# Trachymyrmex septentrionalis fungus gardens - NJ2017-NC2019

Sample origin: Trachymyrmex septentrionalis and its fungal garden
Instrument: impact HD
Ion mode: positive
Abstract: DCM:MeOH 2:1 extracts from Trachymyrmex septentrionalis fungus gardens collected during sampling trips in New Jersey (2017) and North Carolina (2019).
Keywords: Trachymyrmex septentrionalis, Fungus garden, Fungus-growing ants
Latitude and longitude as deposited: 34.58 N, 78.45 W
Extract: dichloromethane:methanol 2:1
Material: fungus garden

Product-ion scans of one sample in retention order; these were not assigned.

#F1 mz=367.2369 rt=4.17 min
91.0208	7
121.0659	5
145.0731	5
147.0178	13
157.0751	7
159.0894	11
171.0949	7
173.0715	6
185.1087	5
231.1228	5
267.1584	6
284.2800	7
287.1816	5
365.1608	5
367.2361	100

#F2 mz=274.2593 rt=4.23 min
70.0273	3
88.0402	9
93.0332	1
95.0521	1
102.0580	4
103.0627	1
106.0535	8
107.0560	1
119.0542	1
123.0494	1
159.0926	1
171.0956	2
212.2148	1
230.2286	3
256.2481	20
257.2491	3
274.2590	100

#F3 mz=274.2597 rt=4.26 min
70.0283	2
88.0413	9
102.0591	3
105.0382	1
106.0540	6
119.0544	1
212.2161	2
227.1264	2
230.2275	3
256.2467	20
257.2523	1
274.2594	100

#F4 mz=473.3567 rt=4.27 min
81.0314	12
95.0513	22
107.0534	19
109.0694	14
121.0710	13
123.0863	12
131.0549	17
133.0714	16
135.0901	28
137.0674	9
137.1035	11
145.0746	13
147.0910	11
149.1053	10
159.0549	10
159.0926	10
161.1075	20
171.0922	14
173.1088	13
175.1269	16
187.1278	13
189.1427	18
191.1575	12
197.1088	13
201.1434	20
217.1379	14
219.1542	13
223.1488	17
231.1541	10
247.1494	16
301.1248	10
455.3448	10
470.3567	27
471.3003	10
471.3615	12
473.3592	100

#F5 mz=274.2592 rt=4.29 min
88.0418	11
106.0550	9
135.0905	5
147.0914	6
151.0858	5
157.0742	4
161.1096	5
171.0568	5
185.1116	5
199.1243	5
227.1229	5
256.2475	11
274.2606	100

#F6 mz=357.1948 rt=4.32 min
93.0363	8
95.0521	7
117.0389	4
121.0315	5
133.0709	5
135.0540	5
145.0741	6
155.0605	7
159.0925	9
163.1239	4
185.0281	4
197.1126	5
209.1102	5
211.1277	9
228.0832	7
253.1795	18
254.1802	8
256.0882	4
313.0188	6
323.1837	8
328.0468	13
329.0169	6
343.0383	5
344.0378	7
355.1738	6
357.1935	100

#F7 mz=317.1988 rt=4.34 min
91.0198	5
93.0366	5
105.0378	7
107.0542	6
109.0692	5
121.0716	19
123.0855	5
125.0672	5
131.0556	8
133.0724	6
135.0885	5
137.0696	5
145.0749	12
147.0551	4
147.0898	8
149.0695	100
150.0725	9
155.0595	4
157.0754	7
159.0915	4
163.0851	10
167.9812	23
175.0890	9
185.9965	6
189.1057	7
195.0814	4
197.1101	6
201.1061	6
201.1428	11
211.1275	6
253.1797	12
271.1920	14
300.0498	96
301.0529	18
315.0753	17
317.1986	10

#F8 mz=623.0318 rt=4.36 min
125.9618	5
269.9215	4
287.9338	4
289.9294	7
290.9142	4
291.9259	4
329.9481	4
331.9434	11
333.9366	4
351.9500	8
353.9454	5
393.9627	22
395.9577	4
413.9706	15
415.9660	14
455.9821	19
457.9798	5
475.9901	20
477.9853	36
540.0043	90
541.0052	10
558.0143	30
623.0314	100

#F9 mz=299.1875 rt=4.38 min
91.0199	1
93.0367	2
105.0374	2
109.0691	2
117.0375	2
119.0560	3
121.0717	3
129.0400	3
130.0498	4
131.0572	10
132.0591	1
133.0733	3
141.0429	1
143.0591	4
145.0743	100
146.0777	11
147.0898	5
155.0576	1
157.0747	2
159.0917	5
169.0768	7
170.0846	1
171.0923	5
183.0941	2
185.1097	4
195.0958	2
197.1122	8
198.1166	1
199.1220	1
211.1292	5
236.1377	1
238.1532	2
239.1604	1
253.1782	4
284.1639	8
299.1874	41

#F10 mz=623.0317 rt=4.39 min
289.9312	7
331.9439	11
333.9366	4
351.9499	7
353.9457	4
373.9560	4
393.9629	20
395.9599	4
413.9711	13
415.9669	10
455.9822	17
457.9786	5
475.9889	21
477.9852	30
478.9826	4
540.0044	88
541.0067	11
558.0147	26
623.0318	100

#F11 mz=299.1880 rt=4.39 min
91.0185	1
93.0360	2
95.0515	1
105.0361	2
109.0698	2
117.0392	3
119.0552	4
121.0721	3
130.0479	2
131.0568	10
133.0735	2
141.0426	1
142.0504	1
143.0582	4
145.0745	100
146.0780	10
147.0899	6
155.0592	1
157.0757	3
159.0916	3
169.0771	8
171.0922	4
181.0808	1
183.0945	3
185.1106	4
195.0960	1
197.1105	10
198.1172	3
209.1105	1
211.1272	3
236.1390	2
238.1529	3
253.1784	5
284.1612	4
285.1685	1
299.1870	35

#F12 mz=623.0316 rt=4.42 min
269.9215	4
287.9363	5
289.9297	6
291.9254	4
329.9463	4
331.9438	11
333.9396	4
351.9498	7
353.9459	4
373.9555	4
393.9629	20
395.9619	4
413.9706	15
415.9655	13
455.9834	20
457.9792	6
475.9900	21
477.9854	37
478.9835	4
540.0042	93
541.0065	10
558.0158	32
623.0319	100

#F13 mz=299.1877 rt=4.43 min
91.0181	4
93.0344	5
95.0518	4
105.0373	5
107.0534	3
109.0689	4
119.0571	5
121.0717	11
129.0369	3
130.0487	3
131.0566	13
133.0744	5
145.0745	100
146.0796	8
147.0906	5
149.1072	3
157.0764	4
159.0917	4
161.1057	4
169.0793	3
171.0922	10
173.1134	6
185.1077	3
186.1044	4
197.1111	9
225.1430	6
238.1549	6
253.1754	5
255.1956	3
284.1617	3
299.1868	36

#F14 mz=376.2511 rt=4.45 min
125.0414	2
126.0270	3
127.0298	1
191.0936	1
192.0814	1
208.1255	5
209.1080	20
210.1095	2
218.1096	7
219.0940	3
260.1340	1
274.1783	2
275.1618	11
276.1631	1
292.1891	28
293.1730	15
294.1759	2
302.1731	33
303.1748	4
304.1847	1
343.2159	1
358.2399	3
359.2417	1
376.2511	100

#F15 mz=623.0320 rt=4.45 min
289.9308	6
331.9441	10
351.9499	7
353.9459	4
393.9620	20
413.9706	12
415.9669	11
455.9820	17
457.9785	5
475.9892	18
477.9853	32
478.9808	4
540.0039	88
541.0071	10
558.0161	27
623.0319	100

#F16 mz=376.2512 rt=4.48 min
125.0414	3
125.0642	1
126.0252	3
191.0930	1
208.1241	6
209.1086	19
210.0960	3
211.1173	1
218.1095	9
219.0956	3
274.1761	2
275.1620	11
276.1656	3
292.1898	27
293.1731	18
294.1751	2
302.1732	32
303.1767	5
343.2159	1
345.0450	1
358.2465	3
359.2355	1
360.0748	2
376.2510	100

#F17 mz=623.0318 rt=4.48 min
289.9290	5
290.9139	4
331.9425	9
351.9503	7
393.9639	17
413.9689	10
415.9656	10
455.9815	15
457.9798	4
475.9879	18
477.9855	31
478.9815	4
540.0033	81
541.0050	9
558.0150	28
623.0317	100

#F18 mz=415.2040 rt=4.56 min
91.0189	5
107.0538	10
111.0109	2
117.0384	2
119.0554	100
120.0586	8
121.0666	1
129.0258	1
133.0360	3
134.0404	1
135.0521	14
136.0564	2
145.0746	1

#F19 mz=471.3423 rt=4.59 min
95.0517	16
107.0532	19
119.0552	35
121.0711	25
123.0865	17
131.0548	14
133.0724	24
135.0890	13
145.0746	30
146.0776	13
147.0898	23
149.1056	21
157.0751	13
159.0911	20
161.1069	18
163.1239	11
171.0936	18
173.1094	34
175.1247	38
177.1417	47
187.1271	59
189.1417	46
199.1258	16
201.1430	100
202.1463	16
203.1219	15
203.1592	25
205.1389	67
207.1535	13
213.1441	13
223.1526	20
247.1506	12
407.3222	24
408.3301	12
425.3344	13
471.3428	19

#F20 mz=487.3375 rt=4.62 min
95.0510	6
107.0546	11
119.0553	15
121.0724	10
131.0563	9
133.0724	14
135.0895	14
145.0749	10
147.0896	35
159.0919	15
161.1089	8
173.1092	11
175.1245	21
177.1397	9
187.1267	29
189.1420	18
199.1283	7
201.1441	36
202.1463	8
205.1389	30
215.1245	8
217.1403	12
219.1544	8
231.1546	7
233.1370	9
405.3055	8
407.3188	7
423.3203	8
433.3094	10
441.3299	14
451.3140	21
452.3192	7
467.3123	25
469.3242	11
485.3213	100
487.3362	80

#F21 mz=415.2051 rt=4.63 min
91.0188	13
107.0533	13
111.0121	9
119.0549	100
120.0580	13
133.0780	6
135.0518	24
159.0959	6
325.1543	6
357.1912	10
375.2033	6
413.2472	6

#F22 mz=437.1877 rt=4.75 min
81.0333	3
109.0689	3
121.0719	4
145.0729	5
149.0698	3
157.0740	4
161.1087	3
173.1103	4
175.1251	4
185.0737	3
187.1286	3
215.1537	3
303.1081	14
435.2638	3
437.1894	100

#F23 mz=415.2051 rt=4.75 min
91.0189	3
95.0530	3
107.0540	5
108.0559	3
119.0556	100
120.0588	14
121.0686	4
133.0370	8
135.0531	12
136.0558	3
153.0647	2
155.0786	2
159.0918	2
285.0852	2
357.1936	3
413.2136	2

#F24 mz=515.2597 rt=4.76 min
97.0682	7
133.0738	5
147.0915	5
153.0628	4
189.1437	4
217.1411	5
219.1503	4
245.0456	8
399.2747	4
409.1885	5
453.2159	11
512.3353	6
512.4057	8
513.2381	5
513.2767	14
513.3206	31
513.4189	8
515.2593	100

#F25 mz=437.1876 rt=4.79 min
83.0520	7
95.0519	5
100.0829	5
123.0869	5
137.1043	7
147.0916	7
229.0547	6
303.1125	13
437.1880	100

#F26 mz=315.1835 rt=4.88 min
117.0391	2
129.0401	2
131.0573	5
143.0579	2
145.0381	7
145.0729	1
147.0539	6
147.0899	2
157.0394	6
158.0449	1
159.0570	1
159.0908	2
171.0570	12
171.0918	1
172.0623	3
173.0725	6
173.1099	1
185.1099	1
187.0898	100
188.0934	11
197.1125	2
199.0909	16
200.0946	2
201.1069	2
209.1127	7
210.1158	2
211.0899	1
213.1084	15
214.1105	2
226.1165	1
227.1244	9
228.1286	1
251.1620	2
269.1752	6
273.1346	1
315.1838	14

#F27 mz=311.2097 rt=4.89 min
79.0162	4
91.0180	4
95.0508	6
97.0663	3
105.0379	5
107.0536	3
117.0388	3
119.0556	3
121.0354	5
129.0427	4
131.0572	8
133.0732	4
135.0531	3
143.0594	4
145.0372	7
147.0543	11
147.0909	3
157.0394	5
157.0747	3
165.1038	5
171.0580	10
171.0916	3
173.0724	4
175.0855	3
177.1018	3
187.0901	57
193.1032	3
199.0911	12
201.1054	3
209.1144	3
213.1067	13
227.1259	6
251.1649	4
275.1865	7
293.1978	100
294.2022	16

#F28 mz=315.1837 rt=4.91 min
107.0534	1
117.0390	3
129.0389	4
131.0560	6
133.0728	1
143.0584	3
145.0382	10
146.0401	2
147.0533	8
147.0912	3
157.0401	8
157.0770	2
159.0916	3
171.0566	14
171.0907	1
172.0621	3
173.0722	5
173.1063	1
185.1108	1
187.0896	100
188.0927	16
189.0942	2
197.1120	1
199.0900	15
200.0954	3
209.1123	6
211.0941	2
213.1072	17
214.1117	3
226.1169	2
227.1245	7
227.1587	1
228.1307	1
251.1633	2
269.1766	4
315.1835	11

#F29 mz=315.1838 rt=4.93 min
107.0557	3
109.0690	2
117.0393	5
129.0394	4
131.0569	8
133.0736	3
143.0587	3
145.0375	8
145.0757	2
147.0542	10
147.0912	2
149.0696	3
157.0397	9
158.0420	2
159.0542	1
159.0904	2
171.0571	15
171.0930	3
172.0618	4
173.0727	5
175.0906	2
181.0778	2
187.0897	100
188.0933	11
189.1021	2
199.0912	17
200.0942	3
209.1137	8
213.1076	20
214.1109	2
226.1184	2
227.1244	9
253.1813	3
269.1755	4
271.1904	4
315.1841	9

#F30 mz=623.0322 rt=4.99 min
269.9212	4
289.9308	7
290.9144	4
291.9248	5
329.9467	5
331.9424	11
333.9391	4
351.9499	8
353.9456	5
373.9550	4
393.9627	22
411.9749	4
413.9689	13
415.9654	14
455.9819	19
457.9774	5
475.9905	19
477.9852	34
540.0041	90
541.0041	10
558.0148	29
623.0319	100
